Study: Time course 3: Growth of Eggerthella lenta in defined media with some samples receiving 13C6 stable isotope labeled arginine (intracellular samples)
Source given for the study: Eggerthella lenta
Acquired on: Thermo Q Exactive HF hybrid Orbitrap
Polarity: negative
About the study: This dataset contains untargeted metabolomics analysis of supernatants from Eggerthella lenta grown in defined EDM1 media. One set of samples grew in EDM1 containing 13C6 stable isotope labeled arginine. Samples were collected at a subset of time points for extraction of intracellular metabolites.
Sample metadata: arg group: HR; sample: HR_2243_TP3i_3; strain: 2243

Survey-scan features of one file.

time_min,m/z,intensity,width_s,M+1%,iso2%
9.33,293.0110,5.2e4,10,-,-
9.33,91.0070,2.6e4,6,-,-
9.35,334.8801,2.9e4,7,-,-
9.35,238.8978,1.8e4,5,-,-
9.36,96.9785,2.9e4,11,-,-
9.36,118.9265,1.7e4,7,-,-
9.37,741.9242,1.9e4,3,-,-
9.37,90.9337,1.5e4,5,-,-
9.38,159.9653,2.2e5,4,-,-
9.38,216.8539,6.0e4,6,-,-
9.38,210.9625,5.9e4,6,-,-
9.38,161.9137,5.0e4,4,-,-
9.38,134.8947,4.7e4,6,-,-
9.38,233.9358,4.5e4,3,-,-
9.38,446.8205,3.3e4,12,-,-
9.38,336.8877,2.2e4,3,-,-
9.38,643.9480,1.9e4,3,-,-
9.38,136.8917,1.9e4,6,-,-
9.38,98.9490,1.6e4,7,-,-
9.38,414.8314,1.5e4,5,-,-
9.38,217.8541,1.5e4,4,-,-
9.39,232.9315,1.4e5,6,-,-
9.39,229.9374,9.9e4,6,-,-
9.39,233.9301,4.0e4,6,-,-
9.39,362.8757,3.5e4,6,27,-
9.39,341.0484,3.2e4,3,-,-
9.39,128.9596,2.2e4,7,-,-
9.40,375.0787,1.8e5,2,-,-
9.42,155.0593,8.5e4,6,-,-
9.42,132.0303,4.0e4,2,-,-
9.42,137.0356,3.5e4,6,-,-
9.43,160.0823,1.1e5,6,-,-
9.43,334.1943,5.7e4,5,-,-
9.44,360.2534,8.9e4,3,-,-
9.44,538.3850,7.8e4,3,-,-
9.44,132.9235,6.4e4,5,-,-
9.44,456.2307,5.6e4,6,-,-
9.44,713.5007,3.8e4,4,-,-
9.44,381.2388,3.8e4,8,-,-
9.44,161.0948,3.3e4,5,-,-
9.44,228.0701,3.0e4,11,-,-
9.44,137.0245,2.3e4,6,-,-
9.44,138.1037,2.2e4,3,-,-
9.45,399.2417,2.2e5,3,-,-
9.45,579.3743,1.9e5,3,-,-
9.45,404.2586,1.7e5,3,-,-
9.45,719.5212,1.7e5,4,-,-
9.45,584.3908,1.3e5,4,-,-
9.45,533.3686,1.1e5,3,-,-
9.45,174.1016,1.0e5,4,-,-
9.45,276.0981,8.4e4,4,-,-
9.45,183.1128,8.4e4,3,-,-
9.45,631.3456,7.2e4,6,-,-
9.45,271.0815,6.0e4,6,-,-
9.45,154.0989,5.2e4,8,-,-
9.45,215.1013,5.1e4,4,-,-
9.45,361.2610,4.9e4,4,-,-
9.45,602.3842,4.5e4,5,-,-
9.45,765.5252,4.4e4,3,-,-
9.45,451.2136,4.1e4,8,-,-
9.45,89.8147,4.1e4,3,-,-
9.45,119.0728,3.8e4,3,-,-
9.45,132.0667,3.0e4,5,-,-
9.45,102.9320,2.8e4,9,-,-
9.45,278.0983,2.7e4,3,-,-
9.46,247.1122,1.9e5,8,-,-
9.46,178.4516,8.9e4,4,-,-
9.46,179.8012,8.3e4,5,-,-
9.46,242.1205,7.8e4,5,-,-
9.46,156.0780,6.4e4,4,-,-
9.46,137.0964,5.9e4,4,-,-
9.46,154.0273,5.6e4,5,-,-
9.46,636.3629,5.4e4,5,-,-
9.46,113.0736,3.4e4,5,-,-
9.47,98.9392,5.1e4,33,-,-
9.47,422.2525,3.7e4,5,-,-
9.47,85.0044,1.8e4,13,-,-
9.48,735.3436,4.5e4,8,-,-
9.48,325.0553,2.5e4,4,-,-
9.48,93.0458,2.1e4,4,-,-
9.48,212.0194,1.7e4,20,-,-
9.49,114.0197,1.5e4,6,-,-
9.49,117.0419,1.5e4,5,-,-
9.50,179.0833,1.3e5,4,-,-
9.50,91.0199,6.0e4,13,-,-
9.50,96.9659,4.4e4,10,-,-
9.50,549.1909,2.7e4,4,-,-
9.50,116.9511,2.2e4,9,-,-
9.50,833.3209,1.5e4,3,-,-
9.52,555.2108,1.6e5,6,-,-
9.52,114.9341,8.6e4,25,-,-
9.52,577.1931,4.0e4,6,-,-
9.52,309.1512,2.6e4,3,-,-
9.52,91.0001,2.5e4,4,-,-
9.52,253.9877,1.8e4,4,-,-
9.52,133.0336,1.8e4,11,-,-
9.52,245.0238,1.5e4,3,-,-
9.53,375.0787,1.9e5,7,-,-
9.53,232.9315,1.5e5,5,-,-
9.53,165.0404,1.1e5,16,-,-
